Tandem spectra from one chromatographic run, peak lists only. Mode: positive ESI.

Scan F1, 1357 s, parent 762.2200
281.084(71.6)
282.079(62.8)
283.079(81.1)
284.051(32.5)
357.095(17.2)
430.144(28.2)
431.139(54.0)
432.117(39.6)
433.104(24.5)
503.193(17.1)
504.167(44.4)
505.164(100.0)
506.148(93.1)
507.139(65.2)

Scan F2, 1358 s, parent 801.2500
184.134(100.0)
184.995(15.6)
186.021(7.2)
198.252(5.8)
504.125(5.8)
545.167(7.8)
547.422(8.4)
552.282(6.6)
564.318(6.3)
671.535(6.5)
739.602(7.1)
741.348(14.2)
782.740(20.4)
783.776(25.3)

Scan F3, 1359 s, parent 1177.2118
953.095(4.1)
965.020(2.4)
967.057(8.0)
1040.942(52.4)
1055.022(14.4)
1070.981(10.2)
1128.484(9.0)
1129.118(52.7)
1142.106(9.9)
1143.128(100.0)
1144.267(3.8)
1145.235(13.0)
1160.511(4.5)
1161.185(14.3)

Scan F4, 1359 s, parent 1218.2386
573.183(72.7)
574.629(44.4)
594.110(43.3)
597.392(38.2)
824.634(40.0)
834.810(41.0)
839.762(56.6)
937.709(42.2)
967.875(45.0)
1025.970(43.7)
1113.796(79.9)
1130.222(85.4)
1133.795(29.9)
1158.038(100.0)

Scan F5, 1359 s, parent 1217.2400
573.491(72.8)
776.331(14.3)
839.402(46.6)
1039.986(46.7)
1041.079(51.5)
1055.281(34.4)
1086.120(20.7)
1102.098(21.7)
1129.177(100.0)
1132.880(20.4)
1156.769(35.2)
1159.852(30.6)
1185.144(32.0)
1198.773(24.4)

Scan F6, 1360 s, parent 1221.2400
569.456(36.0)
575.294(13.7)
576.268(12.2)
593.214(100.0)
594.345(38.9)
597.295(13.5)
650.312(19.1)
711.609(12.7)
1132.835(24.8)
1136.645(20.7)
1160.972(19.9)
1178.559(16.1)
1202.822(27.0)
1203.861(58.3)

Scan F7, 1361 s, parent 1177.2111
951.209(4.6)
952.176(6.7)
966.154(11.4)
1038.992(8.8)
1040.143(54.7)
1053.695(4.0)
1054.300(10.7)
1070.272(16.8)
1128.141(63.0)
1141.571(18.5)
1142.288(100.0)
1144.185(18.4)
1159.272(6.5)
1160.301(20.5)

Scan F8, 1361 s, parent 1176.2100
905.227(2.7)
951.128(6.1)
965.042(16.1)
1039.047(52.2)
1053.166(12.3)
1055.207(2.0)
1068.597(2.6)
1069.231(9.5)
1127.018(62.4)
1127.696(2.8)
1141.069(100.0)
1141.791(2.3)
1143.177(18.1)
1159.115(18.6)

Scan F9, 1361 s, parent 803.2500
184.038(24.6)
184.981(8.0)
414.431(9.9)
509.253(10.5)
661.664(14.8)
662.757(8.2)
679.695(10.5)
680.659(8.4)
715.029(5.3)
715.902(8.7)
759.598(100.0)
760.613(93.2)
784.679(6.3)
785.651(5.8)

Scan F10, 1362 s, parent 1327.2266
1099.998(10.3)
1101.136(36.6)
1115.103(23.0)
1189.075(80.9)
1203.029(23.0)
1204.504(17.5)
1205.320(9.5)
1220.367(25.7)
1221.254(54.8)
1222.533(6.8)
1242.981(7.3)
1276.281(20.9)
1277.156(100.0)
1293.044(60.5)

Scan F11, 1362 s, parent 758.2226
147.066(19.6)
149.045(56.5)
221.085(47.6)
225.043(23.8)
239.095(12.8)
281.052(100.0)
285.010(12.6)
299.062(59.7)
341.019(71.0)
344.977(14.3)
355.070(41.3)
359.029(45.3)
415.037(52.2)
429.089(17.1)

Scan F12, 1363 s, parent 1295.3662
281.080(6.7)
355.055(33.3)
356.059(11.5)
357.163(15.2)
371.102(6.5)
429.009(40.1)
430.064(11.2)
431.060(16.7)
502.997(15.6)
504.061(5.8)
505.065(8.8)
1259.480(8.0)
1260.237(13.2)
1261.264(100.0)

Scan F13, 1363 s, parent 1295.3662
281.016(10.7)
325.065(9.1)
341.072(9.4)
355.109(47.1)
356.154(14.8)
371.290(6.3)
429.060(47.0)
430.224(18.8)
445.101(11.6)
503.106(23.6)
504.212(15.7)
1244.411(8.0)
1259.419(33.3)
1260.261(100.0)

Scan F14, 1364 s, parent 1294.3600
281.011(12.6)
341.033(17.3)
355.047(56.5)
358.971(5.8)
371.091(11.1)
429.017(68.7)
445.120(10.9)
502.584(6.9)
503.210(33.8)
577.149(10.1)
1243.372(5.7)
1257.412(8.3)
1258.819(100.0)
1259.435(75.3)

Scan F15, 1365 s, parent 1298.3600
343.079(7.6)
355.079(15.2)
356.105(13.3)
357.092(15.5)
429.075(16.9)
430.113(10.8)
431.163(12.9)
503.096(11.7)
504.318(9.7)
505.128(13.8)
507.262(7.3)
1261.615(16.1)
1262.528(42.3)
1263.337(100.0)

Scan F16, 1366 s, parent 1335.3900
485.269(22.2)
653.070(10.1)
891.041(22.6)
924.991(16.2)
942.777(21.7)
1022.810(19.3)
1040.832(13.0)
1163.868(34.0)
1194.531(16.8)
1245.121(14.9)
1247.065(100.0)
1251.069(21.8)
1269.138(16.0)
1281.033(35.4)

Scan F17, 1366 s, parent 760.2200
149.045(63.3)
221.085(54.2)
225.043(27.9)
281.052(100.0)
282.052(33.5)
283.049(35.9)
299.062(60.0)
341.019(54.6)
342.020(31.0)
343.017(40.6)
355.070(28.8)
359.029(36.4)
361.027(30.8)
417.036(35.7)

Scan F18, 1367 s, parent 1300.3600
1264.753(63.6)
1265.441(100.0)

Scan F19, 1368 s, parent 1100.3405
707.597(21.9)
726.130(21.0)
747.418(30.6)
750.461(17.2)
772.716(19.5)
811.515(20.1)
878.033(26.5)
878.931(46.7)
945.302(23.3)
952.852(23.5)
1013.080(100.0)
1041.018(17.9)
1043.858(18.1)
1083.900(22.5)

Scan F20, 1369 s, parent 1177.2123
509.194(2.9)
967.983(3.1)
1040.200(3.5)
1041.132(4.1)
1042.062(19.8)
1056.129(5.7)
1072.113(11.2)
1129.116(3.6)
1130.154(42.2)
1131.426(3.3)
1144.138(38.5)
1145.994(15.1)
1146.648(3.3)
1162.011(100.0)

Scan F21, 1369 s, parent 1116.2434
818.189(11.2)
892.222(11.2)
906.241(18.7)
980.145(33.2)
993.079(28.0)
994.259(79.8)
1010.108(34.1)
1029.158(12.1)
1068.330(100.0)
1081.153(12.3)
1082.319(43.4)
1084.214(40.4)
1099.318(40.8)
1100.215(82.1)

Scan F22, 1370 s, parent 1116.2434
891.151(13.3)
905.201(22.6)
940.090(9.1)
979.107(57.4)
993.076(80.3)
1009.142(16.6)
1028.004(19.6)
1030.577(7.4)
1065.751(8.8)
1067.202(95.0)
1080.962(52.8)
1083.104(53.0)
1097.654(15.0)
1099.075(100.0)

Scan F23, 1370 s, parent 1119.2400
631.572(8.4)
908.215(11.4)
981.280(8.6)
982.076(31.4)
995.173(24.4)
996.165(47.6)
1012.306(8.0)
1069.261(11.6)
1070.192(71.9)
1070.864(12.3)
1084.269(18.7)
1086.292(20.8)
1100.779(12.6)
1102.217(100.0)

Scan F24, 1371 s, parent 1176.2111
509.227(7.2)
877.148(2.8)
965.997(3.7)
1039.805(13.7)
1054.193(14.0)
1069.165(5.6)
1070.125(18.5)
1078.455(2.7)
1128.053(34.9)
1128.704(3.1)
1142.134(22.6)
1144.143(16.4)
1160.129(100.0)
1176.212(3.2)

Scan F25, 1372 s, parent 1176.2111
831.304(2.5)
905.241(2.5)
951.097(4.6)
965.137(7.8)
1039.197(19.9)
1053.278(13.0)
1069.082(19.3)
1088.238(5.6)
1127.133(46.3)
1140.614(8.0)
1141.391(18.0)
1143.156(23.4)
1159.084(100.0)
1159.777(2.4)

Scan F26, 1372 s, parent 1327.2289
1101.113(17.0)
1115.123(10.0)
1188.502(12.5)
1189.188(57.3)
1202.023(10.7)
1203.227(31.7)
1204.649(10.8)
1205.399(22.7)
1221.307(34.3)
1222.012(7.2)
1263.080(10.8)
1277.031(85.5)
1291.603(7.7)
1293.240(100.0)

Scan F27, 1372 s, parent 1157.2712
505.345(77.1)
506.471(100.0)
774.758(53.9)
779.689(24.3)
829.559(51.9)
873.532(24.3)
920.152(41.4)
965.267(27.7)
1029.582(54.2)
1099.105(28.3)
1100.818(40.7)
1139.846(32.2)
1141.276(55.1)
1141.937(27.8)

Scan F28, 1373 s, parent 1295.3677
355.079(17.0)
356.220(16.7)
357.105(26.4)
429.202(17.4)
430.225(28.6)
445.096(11.2)
446.316(9.8)
502.980(19.5)
505.171(14.0)
1250.967(9.6)
1259.198(11.6)
1261.186(100.0)
1261.795(6.9)
1262.966(8.7)

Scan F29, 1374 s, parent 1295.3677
340.938(12.7)
342.008(12.5)
355.053(35.9)
355.880(11.4)
428.862(18.8)
430.171(37.3)
503.129(25.7)
876.199(16.2)
1040.219(16.0)
1205.276(11.3)
1244.080(19.4)
1259.042(95.1)
1260.219(100.0)
1283.706(15.8)

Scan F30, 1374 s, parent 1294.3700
280.948(19.7)
355.104(60.1)
371.121(16.9)
429.153(73.0)
445.156(14.4)
503.165(58.3)
1021.048(10.4)
1037.416(9.1)
1143.462(8.6)
1190.088(11.3)
1205.949(10.4)
1258.730(100.0)
1259.491(40.6)
1278.091(36.2)

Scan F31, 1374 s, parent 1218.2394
573.272(19.5)
574.291(25.7)
593.365(100.0)
747.571(29.7)
874.779(14.7)
939.125(12.0)
966.061(14.0)
966.946(16.3)
1031.807(7.3)
1099.643(8.6)
1100.921(9.2)
1130.844(14.2)
1134.741(8.0)
1183.633(8.2)

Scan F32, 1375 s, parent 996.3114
147.066(4.6)
149.045(14.1)
207.033(4.4)
223.064(9.8)
225.043(10.0)
267.000(22.6)
281.052(36.3)
285.010(38.7)
299.062(20.7)
341.018(54.4)
355.071(100.0)
359.030(32.6)
415.037(4.9)
429.090(9.6)

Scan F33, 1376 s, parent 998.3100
149.045(20.7)
223.064(16.4)
266.999(29.7)
281.052(51.0)
285.011(55.0)
286.011(15.3)
299.063(23.4)
341.019(57.2)
342.020(21.2)
343.017(16.9)
355.071(100.0)
356.071(43.3)
357.068(42.0)
359.029(32.9)

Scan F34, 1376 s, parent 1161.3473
282.110(11.3)
355.052(32.3)
355.974(11.3)
357.119(13.7)
429.075(48.1)
430.093(14.9)
431.030(17.2)
503.226(16.8)
505.061(15.2)
578.086(12.7)
1112.199(34.1)
1113.176(100.0)
1126.537(11.8)
1127.422(32.1)

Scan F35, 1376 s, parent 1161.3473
281.104(10.2)
341.046(10.2)
355.173(22.4)
356.104(20.9)
371.208(11.2)
429.198(30.1)
430.187(23.8)
445.173(6.1)
503.193(10.7)
504.157(11.3)
730.125(6.5)
1111.525(20.0)
1112.393(100.0)
1126.333(23.1)

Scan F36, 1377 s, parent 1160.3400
281.156(22.0)
341.077(13.8)
355.126(80.9)
371.278(10.2)
429.150(74.0)
445.296(11.7)
503.234(42.4)
1009.598(7.1)
1095.396(7.2)
1109.334(9.6)
1110.702(77.8)
1111.451(100.0)
1121.817(8.7)
1125.346(29.5)

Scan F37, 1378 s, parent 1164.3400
355.236(10.2)
356.197(23.0)
357.194(16.7)
429.007(29.4)
430.184(14.5)
431.082(26.0)
432.094(10.1)
503.176(9.6)
505.045(13.6)
654.147(9.9)
1022.725(10.0)
1114.349(26.8)
1115.362(100.0)
1129.378(33.8)

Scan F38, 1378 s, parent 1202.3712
507.599(46.9)
756.112(23.7)
836.682(55.1)
873.570(26.8)
980.227(65.9)
1053.030(43.8)
1108.377(29.3)
1142.789(25.9)
1144.883(17.2)
1148.903(48.6)
1149.928(29.6)
1165.807(31.6)
1175.232(29.4)
1185.070(100.0)

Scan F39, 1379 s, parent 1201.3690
498.545(35.7)
830.827(21.6)
835.787(27.1)
836.663(23.3)
877.868(25.3)
905.363(34.2)
951.156(51.1)
1039.210(92.4)
1113.055(46.1)
1115.500(30.7)
1141.871(100.0)
1146.951(63.4)
1153.810(30.5)
1183.719(41.5)

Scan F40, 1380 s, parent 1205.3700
528.898(20.8)
536.879(54.1)
731.998(38.1)
841.456(62.1)
851.795(13.7)
879.665(28.9)
1043.213(11.9)
1054.172(24.3)
1070.212(51.4)
1093.487(24.9)
1147.040(100.0)
1150.047(38.4)
1163.975(34.7)
1186.816(64.1)

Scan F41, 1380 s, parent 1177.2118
251.934(29.9)
354.964(30.8)
431.441(59.8)
605.729(27.2)
857.687(100.0)
995.929(74.0)
1055.947(71.0)
1062.858(70.0)
1072.348(94.8)
1090.603(67.6)
1094.942(41.0)
1129.611(32.0)
1130.408(29.3)
1160.958(39.5)

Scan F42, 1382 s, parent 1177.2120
504.106(40.3)
552.161(41.8)
792.690(29.3)
837.788(43.2)
865.035(38.5)
926.096(39.4)
1032.535(28.9)
1041.135(32.1)
1071.277(31.8)
1092.736(52.1)
1129.029(53.7)
1141.452(28.9)
1142.722(100.0)
1143.385(52.3)

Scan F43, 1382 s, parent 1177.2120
503.430(16.4)
565.455(16.4)
595.010(15.4)
976.831(21.4)
1001.112(17.2)
1054.068(17.5)
1088.907(16.4)
1091.606(100.0)
1092.604(44.9)
1116.872(17.1)
1118.841(36.5)
1128.257(30.3)
1159.297(25.5)
1160.093(28.3)

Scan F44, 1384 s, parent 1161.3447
281.171(12.2)
355.008(22.4)
356.020(12.4)
371.203(11.5)
429.307(11.9)
430.264(21.3)
431.217(21.3)
474.962(10.6)
503.249(12.5)
504.178(11.2)
505.359(21.4)
1112.155(16.9)
1113.248(100.0)
1127.102(21.0)

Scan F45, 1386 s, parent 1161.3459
324.920(29.0)
356.027(33.0)
429.150(25.3)
430.182(40.9)
503.060(20.5)
1056.461(34.0)
1073.143(22.6)
1076.826(21.0)
1081.183(25.7)
1091.686(22.9)
1109.570(37.3)
1112.141(100.0)
1126.382(28.7)
1146.775(20.4)

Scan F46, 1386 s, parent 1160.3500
354.928(59.9)
429.032(71.6)
503.097(74.0)
810.838(48.4)
811.678(36.2)
838.946(30.4)
1071.978(41.5)
1072.773(55.0)
1095.083(27.0)
1100.269(24.9)
1109.299(59.3)
1109.974(26.9)
1111.283(100.0)
1141.998(29.3)

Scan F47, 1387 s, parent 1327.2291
1101.105(11.8)
1115.227(12.2)
1175.196(6.7)
1178.556(4.2)
1189.265(54.1)
1203.315(22.2)
1205.137(38.5)
1220.174(13.0)
1221.073(33.1)
1275.980(9.2)
1277.316(100.0)
1292.543(28.6)
1293.217(60.3)
1311.617(4.8)

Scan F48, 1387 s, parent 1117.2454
893.229(8.0)
921.105(8.5)
981.229(18.1)
995.128(40.9)
1010.289(16.9)
1011.181(100.0)
1033.814(11.3)
1069.193(16.1)
1075.096(11.3)
1082.704(30.3)
1083.342(20.3)
1085.306(16.2)
1100.007(11.0)
1101.205(35.6)

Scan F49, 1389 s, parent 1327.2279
1100.108(10.4)
1114.051(16.5)
1186.967(13.7)
1188.077(76.6)
1202.080(22.9)
1204.069(87.0)
1219.346(12.9)
1220.123(31.2)
1267.071(6.2)
1268.255(5.9)
1268.890(7.2)
1275.684(36.8)
1276.290(58.6)
1292.003(100.0)

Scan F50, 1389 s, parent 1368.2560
809.751(100.0)
810.981(46.2)
1006.804(49.9)
1013.344(40.8)
1089.698(57.9)
1160.367(45.6)
1204.097(49.2)
1223.473(37.6)
1232.232(50.2)
1314.034(44.1)
1318.360(44.7)
1335.568(88.6)
1350.534(79.2)
1353.166(51.8)

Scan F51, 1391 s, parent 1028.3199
163.061(4.1)
207.069(3.7)
223.064(6.3)
237.080(100.0)
238.080(23.7)
239.076(14.1)
311.098(5.7)
312.100(2.1)

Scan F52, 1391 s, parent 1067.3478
955.626(2.2)
956.541(14.1)
1011.728(12.2)
1012.607(100.0)
1013.260(2.5)

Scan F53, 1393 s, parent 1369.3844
342.007(7.1)
355.049(17.1)
356.165(18.7)
357.118(10.0)
371.107(5.1)
429.074(15.9)
430.225(17.2)
431.213(16.4)
503.296(8.9)
504.165(7.5)
505.159(6.3)
1334.529(21.9)
1335.510(36.2)
1336.365(100.0)

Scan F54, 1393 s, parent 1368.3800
281.075(7.7)
325.015(3.2)
341.077(12.8)
355.059(40.2)
371.108(6.0)
414.977(3.8)
429.053(58.1)
445.087(9.5)
502.999(33.0)
577.086(7.8)
1316.497(5.1)
1331.128(10.9)
1332.079(21.5)
1333.106(100.0)

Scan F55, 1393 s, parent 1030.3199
149.046(2.0)
163.061(4.5)
207.069(4.6)
221.085(2.2)
223.064(7.2)
224.065(2.8)
225.045(2.1)
237.080(100.0)
238.081(38.7)
239.076(40.8)
240.077(6.1)
311.099(5.4)
312.101(2.7)
313.096(3.5)

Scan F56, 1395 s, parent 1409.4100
740.263(27.9)
803.918(30.3)
987.767(42.4)
991.512(29.7)
1023.342(22.3)
1060.678(27.0)
1061.286(42.3)
1075.897(100.0)
1275.286(43.2)
1290.947(45.1)
1316.438(37.2)
1321.274(49.1)
1373.314(50.4)
1391.695(43.1)

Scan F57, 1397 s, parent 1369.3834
281.101(7.6)
324.965(6.6)
327.091(5.9)
340.997(7.9)
355.036(47.2)
356.084(11.1)
429.118(39.0)
430.245(12.0)
503.149(11.5)
505.130(14.9)
577.181(5.6)
1333.534(15.3)
1334.722(48.6)
1335.343(100.0)

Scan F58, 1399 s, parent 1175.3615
429.222(84.7)
431.145(29.4)
651.928(40.0)
938.333(28.8)
996.537(28.0)
1012.929(28.6)
1071.926(48.5)
1088.114(64.1)
1091.734(54.9)
1111.826(46.4)
1113.358(46.3)
1130.874(41.2)
1135.085(27.4)
1158.950(100.0)

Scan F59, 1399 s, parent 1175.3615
341.181(51.3)
355.051(42.9)
429.263(24.5)
547.271(32.7)
921.856(24.5)
953.114(27.9)
982.329(25.3)
1086.951(25.0)
1090.753(100.0)
1095.653(29.6)
1096.417(32.1)
1110.795(31.5)
1117.857(26.3)
1156.838(37.2)

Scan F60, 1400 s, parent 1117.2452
773.662(29.0)
893.049(12.7)
905.901(9.9)
907.142(13.6)
981.200(57.1)
995.286(17.2)
1011.258(16.0)
1030.062(11.0)
1069.042(100.0)
1076.880(12.9)
1081.919(20.6)
1083.072(26.2)
1085.239(47.6)
1101.032(25.9)

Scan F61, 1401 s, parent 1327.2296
1026.110(9.4)
1100.079(7.4)
1101.132(21.7)
1115.213(8.6)
1189.024(72.3)
1204.179(22.5)
1205.122(100.0)
1220.062(16.6)
1221.125(96.2)
1222.085(20.1)
1277.026(83.1)
1293.138(84.6)
1295.394(8.5)
1310.863(13.8)

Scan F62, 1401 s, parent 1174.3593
355.217(15.8)
503.131(17.0)
547.253(78.9)
549.359(18.8)
951.867(29.0)
1011.909(15.3)
1085.110(16.3)
1086.069(51.0)
1089.659(100.0)
1110.686(19.1)
1114.957(18.4)
1139.045(14.7)
1156.026(18.7)
1158.651(16.5)

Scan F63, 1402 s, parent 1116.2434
891.822(14.8)
894.199(27.2)
954.102(15.0)
978.984(65.4)
1026.074(14.3)
1027.128(13.6)
1028.084(63.6)
1058.762(17.3)
1067.207(100.0)
1075.100(19.2)
1081.439(28.8)
1083.413(26.7)
1088.726(23.3)
1099.377(18.7)

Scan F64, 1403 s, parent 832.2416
147.066(10.1)
149.045(28.4)
221.085(46.8)
225.044(14.8)
239.096(12.4)
267.000(11.1)
281.052(47.4)
285.011(19.1)
299.063(28.8)
341.019(26.1)
355.071(100.0)
359.030(16.0)
400.986(12.8)
415.038(23.7)

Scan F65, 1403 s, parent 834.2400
149.045(47.5)
221.085(68.9)
225.044(21.7)
281.052(65.4)
282.052(21.2)
283.049(22.9)
285.010(24.5)
299.062(36.1)
341.018(27.6)
343.016(18.3)
355.071(100.0)
356.071(52.8)
357.069(72.1)
417.036(22.3)

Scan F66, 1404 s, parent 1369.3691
324.923(14.1)
355.061(25.8)
356.060(12.0)
371.100(14.7)
429.039(37.5)
430.090(21.9)
446.169(11.8)
503.179(17.9)
651.130(12.2)
1090.092(12.6)
1252.001(13.5)
1315.849(12.4)
1333.341(49.1)
1334.249(100.0)

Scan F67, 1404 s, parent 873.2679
309.332(88.5)
310.271(30.4)
393.178(20.6)
506.395(18.1)
539.230(32.2)
688.843(18.0)
710.549(29.9)
805.689(26.3)
813.363(100.0)
814.872(20.8)
838.499(18.5)
854.232(20.0)
855.117(62.1)
855.826(71.3)

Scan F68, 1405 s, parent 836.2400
149.045(45.1)
221.085(50.1)
222.085(28.5)
223.081(38.6)
281.052(48.6)
282.052(29.1)
283.049(51.5)
301.060(27.1)
343.016(31.4)
355.071(57.7)
356.072(57.1)
357.068(100.0)
358.068(40.7)
417.035(26.2)

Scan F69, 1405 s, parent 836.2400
281.058(15.6)
282.155(10.2)
283.054(19.4)
355.093(52.1)
356.095(47.9)
357.118(100.0)
358.085(38.6)
359.083(31.7)
431.131(11.8)
432.219(7.4)
505.219(19.9)
506.170(8.1)
507.204(11.8)
819.337(12.0)

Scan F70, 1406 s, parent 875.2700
235.218(14.3)
280.841(26.0)
342.346(100.0)
428.170(90.7)
660.112(44.0)
789.795(89.1)
803.690(52.8)
815.791(70.8)
816.558(32.6)
824.663(63.0)
840.927(26.6)
856.817(23.2)
857.790(45.4)
860.894(62.7)

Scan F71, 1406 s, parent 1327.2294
1086.114(8.9)
1089.641(10.7)
1100.062(38.5)
1112.888(8.6)
1188.052(41.5)
1202.116(20.2)
1204.134(79.2)
1218.911(13.0)
1219.563(8.7)
1220.165(65.2)
1242.552(15.4)
1275.792(100.0)
1291.432(25.2)
1292.117(37.9)

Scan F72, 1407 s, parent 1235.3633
355.055(24.3)
356.177(7.2)
357.224(6.9)
429.068(23.3)
430.166(7.5)
431.102(9.6)
503.169(16.7)
504.134(9.6)
505.190(12.0)
577.052(7.2)
1185.478(16.5)
1186.140(9.3)
1187.163(100.0)
1201.172(38.0)

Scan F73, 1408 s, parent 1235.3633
281.112(12.2)
341.030(7.6)
355.086(23.9)
356.157(9.4)
429.148(28.5)
430.180(12.0)
446.241(3.5)
503.123(17.5)
504.219(3.6)
725.836(5.5)
1184.466(9.2)
1186.135(100.0)
1199.833(3.4)
1200.609(8.7)

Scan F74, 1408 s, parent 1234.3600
281.114(10.8)
341.068(15.6)
355.100(56.2)
429.034(56.4)
445.116(7.2)
503.132(57.8)
577.179(6.3)
651.044(6.8)
963.288(7.1)
1169.271(5.1)
1183.717(22.5)
1184.780(58.1)
1185.439(100.0)
1199.314(25.5)

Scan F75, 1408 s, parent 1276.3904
818.955(8.6)
907.002(17.4)
952.104(9.5)
1026.753(16.8)
1040.960(13.6)
1076.539(12.2)
1101.164(16.5)
1115.058(46.8)
1187.213(13.4)
1188.243(43.0)
1189.195(100.0)
1219.248(24.2)
1241.856(16.3)
1260.061(8.7)

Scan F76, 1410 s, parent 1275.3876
296.839(12.6)
581.330(42.0)
594.929(7.6)
1048.807(7.4)
1066.767(13.9)
1100.249(19.9)
1113.821(18.1)
1188.173(100.0)
1188.931(11.8)
1190.854(23.4)
1191.888(10.2)
1217.044(35.5)
1241.258(15.3)
1259.684(21.4)

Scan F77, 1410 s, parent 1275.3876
630.411(10.3)
664.321(4.1)
831.198(7.0)
1099.021(17.1)
1113.082(18.1)
1133.087(6.0)
1183.028(8.8)
1187.090(66.6)
1191.038(4.2)
1215.103(8.5)
1236.892(4.5)
1237.859(7.5)
1258.323(20.7)
1275.391(100.0)

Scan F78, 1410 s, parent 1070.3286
267.008(16.5)
341.093(33.5)
355.068(50.0)
356.085(27.1)
371.237(53.5)
372.141(33.2)
429.022(31.5)
430.087(24.4)
445.151(61.0)
446.080(39.6)
464.567(25.4)
727.316(100.0)
1014.738(36.4)
1015.678(26.8)

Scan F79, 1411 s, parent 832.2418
147.066(10.1)
149.045(28.3)
221.085(48.7)
225.043(16.0)
239.096(12.6)
266.999(11.3)
281.052(47.6)
285.010(19.4)
299.062(29.3)
341.019(27.7)
355.070(100.0)
359.029(18.1)
400.985(12.8)
415.038(22.5)

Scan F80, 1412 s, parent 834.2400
149.045(50.5)
221.085(63.3)
225.044(23.2)
239.096(21.1)
281.052(58.1)
283.049(21.7)
285.010(25.6)
299.062(36.1)
341.018(29.6)
343.017(20.8)
355.071(100.0)
356.071(45.7)
357.069(69.5)
417.037(20.4)

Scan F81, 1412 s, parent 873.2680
309.357(100.0)
310.196(27.8)
710.652(37.0)
796.695(18.1)
813.905(33.1)
814.865(12.5)
838.815(13.5)
839.957(12.0)
854.938(25.9)
856.662(33.6)
857.834(18.5)
859.058(12.7)
859.809(12.0)
860.669(15.6)

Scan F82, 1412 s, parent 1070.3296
267.107(11.1)
281.096(10.1)
325.029(21.6)
341.034(16.0)
355.118(60.1)
371.097(75.0)
429.108(47.1)
445.029(62.7)
503.239(21.1)
727.536(23.6)
958.752(9.1)
982.128(10.2)
1013.691(95.1)
1014.741(100.0)

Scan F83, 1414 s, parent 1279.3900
823.936(36.6)
863.190(22.9)
894.465(38.1)
951.108(27.5)
1022.971(26.0)
1042.702(24.7)
1071.003(47.3)
1116.194(38.5)
1167.210(36.5)
1178.960(24.5)
1191.211(52.2)
1195.209(24.2)
1220.578(100.0)
1264.512(18.9)

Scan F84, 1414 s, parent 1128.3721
356.155(45.2)
429.119(72.5)
503.268(36.3)
511.038(42.8)
672.503(37.5)
785.822(38.8)
1026.638(37.0)
1038.072(56.2)
1041.368(47.6)
1066.580(40.9)
1075.872(58.6)
1087.971(35.6)
1111.038(100.0)
1114.621(35.7)

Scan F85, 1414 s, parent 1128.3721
355.113(47.6)
429.194(52.4)
493.370(41.2)
503.121(52.6)
522.507(51.2)
776.727(43.5)
800.545(33.8)
978.535(33.1)
1036.687(34.6)
1037.628(63.8)
1040.100(73.4)
1053.890(43.5)
1075.798(60.4)
1111.035(100.0)

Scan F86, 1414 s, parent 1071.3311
341.998(12.2)
355.112(9.2)
357.089(7.6)
359.144(5.7)
371.237(8.5)
429.115(9.2)
446.232(10.1)
465.462(24.0)
488.301(8.2)
727.600(62.5)
728.610(100.0)
984.992(6.7)
1027.897(8.4)
1055.322(9.3)

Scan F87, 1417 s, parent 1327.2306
668.228(21.2)
1059.935(21.3)
1101.023(22.0)
1115.346(33.0)
1130.811(18.5)
1189.383(20.9)
1202.768(32.1)
1205.187(42.5)
1221.194(73.6)
1243.285(32.4)
1269.694(24.9)
1276.891(90.8)
1279.162(38.9)
1293.099(100.0)

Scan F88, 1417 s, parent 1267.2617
967.289(8.3)
1041.117(12.3)
1054.848(7.4)
1117.900(5.4)
1129.183(15.5)
1143.064(10.5)
1145.370(6.6)
1161.285(38.1)
1167.716(5.7)
1217.224(100.0)
1232.476(11.6)
1233.392(56.3)
1234.725(5.5)
1250.110(7.4)

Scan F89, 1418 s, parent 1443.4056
325.038(10.7)
341.219(7.0)
355.105(26.9)
356.138(11.9)
429.207(25.2)
430.117(21.1)
431.074(11.6)
503.108(16.9)
504.211(14.8)
505.160(11.5)
1407.100(15.5)
1407.906(8.1)
1408.709(39.1)
1409.453(100.0)

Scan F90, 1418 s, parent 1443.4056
340.918(10.2)
355.053(25.2)
356.135(11.4)
371.151(4.3)
415.039(5.0)
429.127(30.5)
430.021(27.4)
445.131(12.2)
503.163(19.6)
504.056(9.5)
577.237(5.6)
1392.295(4.4)
1406.999(28.8)
1408.057(100.0)

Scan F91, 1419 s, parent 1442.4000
324.998(7.4)
341.012(19.8)
355.049(48.4)
371.109(4.9)
429.159(76.6)
445.160(8.4)
502.364(3.2)
503.112(34.4)
577.218(6.5)
1169.236(4.5)
1390.646(6.5)
1405.204(9.2)
1406.107(27.4)
1407.309(100.0)

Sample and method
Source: Homo sapiens
MS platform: LTQ Velos ETD
Clinical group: reference population (no known metabolic disease)
Material: cerebrospinal fluid
Method: lipidomics LC-MS/MS positive mode
Project: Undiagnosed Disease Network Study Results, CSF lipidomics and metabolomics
